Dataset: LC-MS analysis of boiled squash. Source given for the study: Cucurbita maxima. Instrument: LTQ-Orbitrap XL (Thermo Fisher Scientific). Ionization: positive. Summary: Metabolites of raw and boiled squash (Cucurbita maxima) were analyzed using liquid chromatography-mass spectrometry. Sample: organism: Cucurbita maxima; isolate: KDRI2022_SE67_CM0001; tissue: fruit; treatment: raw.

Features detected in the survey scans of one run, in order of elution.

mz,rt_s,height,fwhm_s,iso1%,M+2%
388.254,1141,1.3e5,9,-,-
174.112,1141,7.4e4,9,-,-
562.286,1143,4.2e5,9,28,-
365.196,1143,2.6e5,7,21,-
383.205,1143,1.6e5,14,22,-
393.129,1143,1.6e5,7,-,-
545.259,1143,7.4e4,9,-,-
441.233,1144,2.3e5,9,-,-
736.323,1144,2.1e5,9,27,-
719.297,1144,2.0e5,9,34,-
217.097,1144,1.0e5,9,-,-
423.179,1146,5.4e5,9,18,-
468.237,1146,3.1e5,9,23,-
248.113,1146,2.3e5,9,9,-
445.161,1146,1.7e5,9,-,-
293.116,1146,9.6e4,9,-,-
176.092,1148,2.4e5,9,-,-
360.126,1148,1.1e5,7,-,-
338.144,1148,7.4e4,9,-,-
548.306,1150,6.0e5,9,26,-
531.280,1150,5.6e5,9,25,-
351.217,1150,3.4e5,9,19,-
820.317,1150,3.4e5,7,32,7
521.202,1150,1.9e5,9,25,-
556.239,1150,1.8e5,9,25,-
835.353,1150,1.4e5,9,40,-
333.206,1150,9.1e4,9,-,-
553.262,1150,8.7e4,9,-,-
513.269,1150,8.3e4,7,-,-
576.338,1150,7.9e4,9,32,-
450.197,1150,7.8e4,7,-,-
341.138,1150,7.0e4,10,-,-
235.186,1151,2.5e5,29,-,-
107.049,1151,1.7e5,7,-,-
227.128,1153,1.1e5,10,-,-
347.124,1153,1.1e5,7,-,-
406.207,1153,8.6e4,7,-,-
458.259,1153,8.6e4,8,-,-
430.228,1155,1.5e5,8,-,-
545.259,1156,3.8e5,6,25,-
562.286,1156,2.8e5,8,24,-
487.139,1156,1.5e5,10,21,-
228.065,1156,8.6e4,8,-,-
439.157,1158,5.6e5,10,20,-
435.150,1158,3.7e5,8,16,-
428.249,1158,3.3e5,8,16,-
295.102,1158,2.5e5,8,11,-
816.386,1158,2.4e5,6,36,-
1018.500,1158,1.8e5,10,116,-
398.202,1158,1.6e5,8,13,-
219.123,1158,1.4e5,6,-,-
455.131,1158,1.4e5,10,27,49
251.149,1158,1.3e5,10,-,-
850.371,1158,1.2e5,6,37,-
383.191,1158,1.1e5,8,16,-
821.342,1158,9.6e4,8,45,-
1025.449,1158,9.1e4,10,63,15
163.060,1158,8.1e4,12,-,-
213.091,1158,7.7e4,6,-,-
677.255,1158,7.5e4,6,38,-
782.402,1158,7.3e4,6,-,-
261.087,1160,2.8e5,8,11,-
405.173,1160,1.4e5,8,19,-
1001.507,1160,8.9e4,8,103,-
376.179,1160,8.7e4,10,-,-
393.654,1160,8.7e4,8,41,-
430.264,1160,8.2e4,8,17,-
349.128,1163,4.2e5,8,16,-
521.202,1163,2.6e5,8,31,-
556.239,1163,2.6e5,8,24,-
163.075,1163,2.0e5,8,-,-
568.296,1163,1.6e5,8,25,-
131.049,1163,8.8e4,7,-,-
341.138,1163,7.4e4,8,-,-
505.181,1165,4.7e5,9,23,-
334.140,1165,2.0e5,7,-,-
434.275,1165,1.2e5,9,24,-
227.164,1165,7.3e4,10,-,-
630.297,1166,6.1e5,9,27,-
562.249,1166,4.2e5,7,26,-
406.243,1166,3.2e5,9,17,-
289.164,1166,3.1e5,9,11,-
451.217,1166,2.3e5,7,28,-
635.252,1166,1.4e5,9,26,-
658.328,1166,7.3e4,7,-,-
199.087,1168,2.9e5,7,12,-
708.344,1168,2.8e5,10,32,7
404.155,1168,1.0e5,7,-,-
337.139,1168,9.1e4,10,-,-
492.244,1168,8.5e4,9,-,-
349.201,1170,2.6e5,7,18,-
385.222,1170,1.4e5,9,18,-
333.206,1170,1.3e5,9,24,-
402.248,1170,1.2e5,7,-,-
964.396,1173,6.2e5,7,46,13
673.307,1173,7.8e4,9,30,-
791.333,1175,3.4e5,9,41,10
808.360,1175,2.8e5,7,34,13
291.174,1175,2.6e5,9,11,-
391.196,1175,1.9e5,9,18,-
700.354,1175,9.9e4,9,35,-
248.113,1177,2.7e5,9,9,-
789.085,1177,1.7e5,7,125,-
486.215,1179,5.8e5,8,23,-
404.228,1179,2.4e5,10,21,-
191.143,1179,1.4e5,8,-,-
340.160,1179,7.1e4,10,-,-
460.311,1180,1.6e5,8,23,-
428.249,1180,1.2e5,8,23,-
432.280,1180,1.2e5,8,21,-
295.102,1180,1.1e5,8,-,-
420.186,1180,7.7e4,11,20,-
462.190,1180,7.6e4,13,-,-
657.312,1182,2.0e5,8,34,-
351.216,1182,9.5e4,10,-,-
720.380,1182,9.0e4,6,37,-
697.304,1182,8.4e4,6,41,-
231.113,1183,1.1e5,6,-,-
235.190,1183,8.8e4,47,-,-
1164.526,1185,3.9e5,6,56,19
235.187,1185,1.3e5,20,-,-
393.654,1185,7.1e4,6,-,-
773.396,1186,4.4e5,7,40,-
790.422,1186,2.7e5,7,41,-
1003.512,1186,2.3e5,10,127,-
795.377,1186,2.0e5,8,44,-
457.165,1186,2.0e5,8,18,-
995.475,1186,1.9e5,8,55,18
425.157,1186,1.4e5,10,21,10
233.591,1186,9.7e4,8,22,-
189.127,1186,9.6e4,8,-,-
241.577,1186,9.1e4,10,-,-
494.120,1186,8.4e4,8,-,-
149.096,1186,7.7e4,8,-,-
483.197,1191,8.8e4,20,40,-
536.234,1191,8.0e4,9,24,-
454.164,1193,3.0e5,9,18,-
380.228,1193,9.2e4,9,-,-
422.165,1195,1.7e5,9,14,-
676.354,1195,8.1e4,7,32,-
332.152,1197,1.6e5,7,-,-
235.176,1200,1.8e5,22,-,-
434.202,1202,3.6e5,8,19,-
359.170,1202,3.0e5,12,-,-
349.201,1202,1.1e5,8,-,-
231.113,1204,4.7e5,8,12,-
169.076,1204,3.8e5,8,9,-
303.159,1204,3.6e5,8,20,-
221.081,1204,1.6e5,7,-,-
483.222,1204,1.2e5,8,-,-
667.257,1204,1.1e5,8,31,-
465.212,1204,7.8e4,7,-,-
690.333,1204,7.7e4,8,-,-
177.112,1204,7.7e4,8,-,-
627.265,1204,7.4e4,7,-,-
356.191,1205,2.1e5,8,-,-
675.322,1205,1.1e5,8,46,-
396.186,1205,9.1e4,8,-,-
612.277,1205,9.0e4,8,-,-
431.191,1207,4.1e5,8,20,-
615.226,1207,2.6e5,10,28,-
638.302,1207,2.1e5,8,32,-
238.201,1207,1.6e5,32,-,-
1106.534,1207,1.5e5,10,90,-
395.170,1207,1.2e5,8,17,-
378.045,1207,8.9e4,19,-,-
316.099,1207,7.1e4,10,38,-
822.339,1208,4.5e5,8,39,10
643.260,1208,1.6e5,8,30,-
480.168,1208,1.5e5,8,19,-
632.273,1208,1.2e5,10,24,-
225.148,1210,1.0e5,10,-,-
333.191,1212,1.3e5,9,17,-
369.191,1212,1.2e5,7,21,-
495.197,1213,2.3e5,9,20,-
377.159,1213,1.5e5,9,19,-
742.364,1213,1.3e5,7,55,-
504.338,1213,1.1e5,9,-,-
365.196,1213,9.2e4,7,-,-
476.306,1213,8.3e4,9,-,-
345.144,1215,1.4e5,7,18,-
434.202,1215,1.4e5,9,24,-
456.213,1215,7.9e4,14,28,-
389.155,1217,6.1e5,7,15,-
166.086,1217,4.8e5,9,9,-
568.296,1217,3.9e5,7,26,-
209.154,1217,2.9e5,7,12,-
354.145,1217,1.2e5,9,-,-
210.076,1217,1.1e5,9,-,-
417.187,1217,7.3e4,7,-,-
359.170,1219,5.6e5,9,17,-
490.171,1219,2.3e5,9,27,-
235.175,1219,1.6e5,66,-,-
247.184,1219,1.5e5,615,15,-
351.217,1222,2.0e5,9,16,-
238.071,1222,1.7e5,10,-,-
659.327,1222,1.6e5,7,31,-
676.354,1222,1.2e5,7,-,-
641.317,1222,8.4e4,9,30,-
556.239,1222,8.3e4,9,29,-
503.191,1222,8.2e4,9,19,-
1146.754,1224,5.0e5,203,-,-
398.202,1224,2.3e5,12,15,-
462.179,1224,1.6e5,8,-,-
363.165,1224,1.3e5,14,17,-
225.112,1226,1.3e5,8,-,-
404.191,1226,8.0e4,8,-,-
814.988,1227,1.9e5,54,29,99
438.169,1227,1.6e5,8,-,-
440.249,1229,6.4e5,6,23,-
295.102,1229,4.5e5,8,11,-
417.173,1229,3.8e5,10,19,-
248.113,1229,2.2e5,8,11,-
263.149,1229,2.1e5,10,13,-
806.402,1229,1.8e5,6,35,-
395.191,1229,1.5e5,10,15,-
1007.507,1229,1.2e5,10,129,-
1003.465,1229,1.1e5,8,45,-
259.081,1229,9.5e4,10,-,-
225.059,1229,9.4e4,10,-,-
419.149,1229,8.8e4,10,-,-
690.333,1229,7.6e4,10,31,-
454.228,1229,7.4e4,8,-,-
433.147,1229,7.2e4,10,-,-
217.073,1229,7.0e4,10,-,-
681.277,1230,3.0e5,8,35,8
673.307,1230,1.1e5,8,35,-
345.144,1230,7.3e4,8,-,-
349.139,1230,7.2e4,10,-,-
519.161,1230,7.0e4,8,-,-
818.982,1232,9.4e4,53,-,-
321.146,1232,7.3e4,15,-,-
366.206,1232,7.2e4,10,-,-
158.003,1234,6.8e5,42,-,-
235.170,1234,7.0e4,37,-,-
653.282,1235,1.0e5,9,35,29
469.181,1237,5.8e5,7,21,-
486.208,1237,2.3e5,9,19,-
379.139,1237,8.1e4,9,-,-
511.217,1239,9.5e4,7,-,-
690.297,1239,8.5e4,7,-,-
595.166,1239,8.4e4,9,37,-
465.208,1242,1.1e5,7,-,-
829.350,1244,4.5e5,8,43,13
625.176,1244,2.5e5,8,27,-
225.148,1244,2.5e5,10,14,-
492.244,1244,1.8e5,10,22,-
793.216,1244,1.6e5,8,36,-
351.119,1244,1.0e5,10,-,-
1195.529,1244,7.9e4,8,142,-
367.211,1245,2.1e5,6,13,-
550.192,1245,1.2e5,8,22,-
551.246,1245,1.2e5,8,27,-
816.292,1245,1.2e5,8,36,-
520.181,1247,3.0e5,8,25,-
537.171,1247,7.0e4,6,-,-
448.181,1249,2.3e5,13,22,-
235.176,1249,1.7e5,10,-,-
612.286,1249,8.1e4,11,20,15
473.202,1250,2.2e5,8,21,-
248.113,1250,2.1e5,8,13,-
235.185,1250,2.0e5,38,15,-
235.175,1250,1.9e5,48,-,-
385.160,1250,1.8e5,8,17,18
464.206,1250,1.5e5,8,-,-
326.181,1250,1.5e5,7,-,-
206.081,1250,1.4e5,8,-,-
490.228,1250,7.1e4,8,-,-
218.102,1252,4.5e5,10,8,-
393.154,1255,6.8e5,8,21,-
690.297,1255,6.7e5,8,33,7
511.217,1255,3.3e5,6,29,-
375.144,1255,2.0e5,8,22,-
493.207,1255,1.3e5,10,32,-
695.252,1255,9.2e4,6,-,-
718.328,1255,9.2e4,8,41,-
457.186,1255,8.5e4,8,-,-
405.188,1257,3.4e5,9,19,-
991.480,1257,2.4e5,9,51,16
414.233,1257,1.9e5,8,19,-
1001.515,1257,1.8e5,9,110,-
782.432,1257,1.6e5,6,43,-
765.406,1257,8.6e4,6,42,-
1072.497,1257,8.5e4,6,-,-
365.196,1257,7.4e4,9,18,-
542.259,1258,2.1e5,6,25,-
345.169,1258,2.0e5,6,19,-
492.244,1258,1.6e5,8,26,-
662.302,1258,1.3e5,8,38,-
327.159,1258,1.1e5,8,21,-
303.159,1258,8.8e4,11,22,-
351.216,1260,8.7e4,8,-,-
548.306,1260,8.0e4,6,-,-
731.276,1262,3.3e5,8,38,-
748.302,1262,2.8e5,8,35,-
551.212,1262,1.5e5,8,23,-
282.097,1262,1.0e5,7,-,-
538.213,1262,8.4e4,8,-,-
511.254,1262,7.8e4,8,-,-
183.092,1263,9.8e4,8,-,-
235.175,1265,2.3e5,34,-,-
219.102,1265,1.7e5,8,-,-
546.291,1265,1.4e5,10,27,-
540.244,1265,1.3e5,7,25,-
367.211,1265,1.1e5,8,-,-
408.223,1267,5.5e5,7,19,-
209.154,1267,3.0e5,10,12,-
143.070,1267,2.8e5,9,-,-
398.202,1267,2.3e5,12,19,-
211.133,1267,1.6e5,7,-,-
193.122,1267,8.1e4,9,-,-
436.254,1267,7.6e4,7,-,-
225.148,1268,6.9e5,9,12,-
432.259,1268,2.3e5,9,20,-
363.165,1268,2.2e5,12,18,-
409.183,1268,1.6e5,9,18,-
511.178,1268,8.5e4,7,-,-
718.274,1268,7.7e4,9,38,-
359.170,1268,7.4e4,9,-,-
385.185,1270,1.8e5,10,18,11
352.160,1270,1.3e5,9,13,-
205.122,1270,1.1e5,9,-,-
464.206,1272,2.8e5,9,17,-
460.181,1272,8.2e4,9,-,-
446.195,1272,7.5e4,9,19,-
147.044,1272,7.1e4,7,-,-
276.126,1274,3.9e5,9,14,-
681.277,1274,1.7e5,7,37,-
798.302,1274,1.5e5,9,43,-
399.654,1274,9.8e4,7,-,-
708.344,1275,5.8e5,9,31,-
673.307,1275,5.1e5,9,38,-
691.317,1275,4.9e5,9,31,7
683.292,1275,2.6e5,10,33,7
389.217,1277,3.9e5,12,16,-
218.102,1277,3.6e5,10,9,-
657.312,1277,2.0e5,9,32,-
674.338,1277,1.1e5,9,32,-
449.192,1277,9.4e4,12,19,-
452.285,1279,2.0e5,10,18,-
429.209,1279,1.4e5,12,18,-
518.259,1280,2.4e5,9,24,-
207.138,1280,2.0e5,9,-,-
490.228,1280,1.9e5,9,22,-
495.183,1280,1.5e5,9,22,-
455.191,1280,1.1e5,9,-,-
207.102,1282,4.4e5,9,13,-
427.157,1282,3.1e5,9,29,-
450.233,1282,2.8e5,9,22,-
826.371,1282,1.8e5,7,-,-
405.175,1282,1.8e5,7,21,-
1012.499,1282,1.6e5,9,116,-
165.091,1282,1.1e5,9,-,-
466.089,1282,7.5e4,7,-,-
158.003,1287,6.7e5,24,-,-
665.282,1287,1.8e5,8,30,-
812.991,1287,7.4e4,58,-,-
464.206,1291,2.0e5,8,20,-
512.206,1291,1.7e5,6,26,-
179.064,1291,9.8e4,820,-,-
227.164,1294,8.3e4,15,-,-
430.243,1296,6.7e5,8,20,-
407.167,1296,4.5e5,8,20,-
402.212,1296,3.5e5,8,19,-
1002.504,1296,1.4e5,8,111,-
791.346,1296,8.7e4,7,-,-
603.205,1296,7.7e4,10,29,-
235.190,1296,7.7e4,122,-,-
423.141,1296,7.2e4,8,-,-
473.180,1297,1.1e5,7,-,-
993.460,1297,1.1e5,8,39,-
608.255,1297,1.0e5,7,-,-
683.292,1299,2.4e5,10,33,-
235.175,1299,1.7e5,35,-,-
235.185,1301,2.2e5,119,13,-
343.117,1301,2.0e5,7,14,-
307.102,1302,5.6e5,10,12,-
415.157,1302,1.4e5,12,17,-
163.060,1302,1.4e5,14,-,-
438.233,1302,1.3e5,14,19,-
348.129,1302,9.8e4,10,-,-
289.092,1302,7.8e4,15,-,-
233.186,1306,4.6e5,9,10,-
538.228,1306,4.5e5,9,28,-
170.118,1306,3.3e5,9,9,-
341.138,1306,9.4e4,9,-,-
221.117,1306,8.0e4,9,-,-
689.279,1308,4.7e5,9,35,-
479.129,1308,1.7e5,9,20,-
561.290,1308,1.7e5,8,36,-
418.171,1308,1.6e5,10,18,-
712.355,1308,7.2e4,9,-,-
491.163,1309,2.3e5,8,22,-
514.239,1309,1.7e5,8,27,-
375.165,1309,1.0e5,22,-,-
1044.503,1309,7.8e4,8,106,-
219.101,1311,2.3e5,8,12,-
540.244,1311,1.7e5,8,25,-
1077.455,1311,9.2e4,8,59,-
473.202,1312,1.4e5,21,-,-
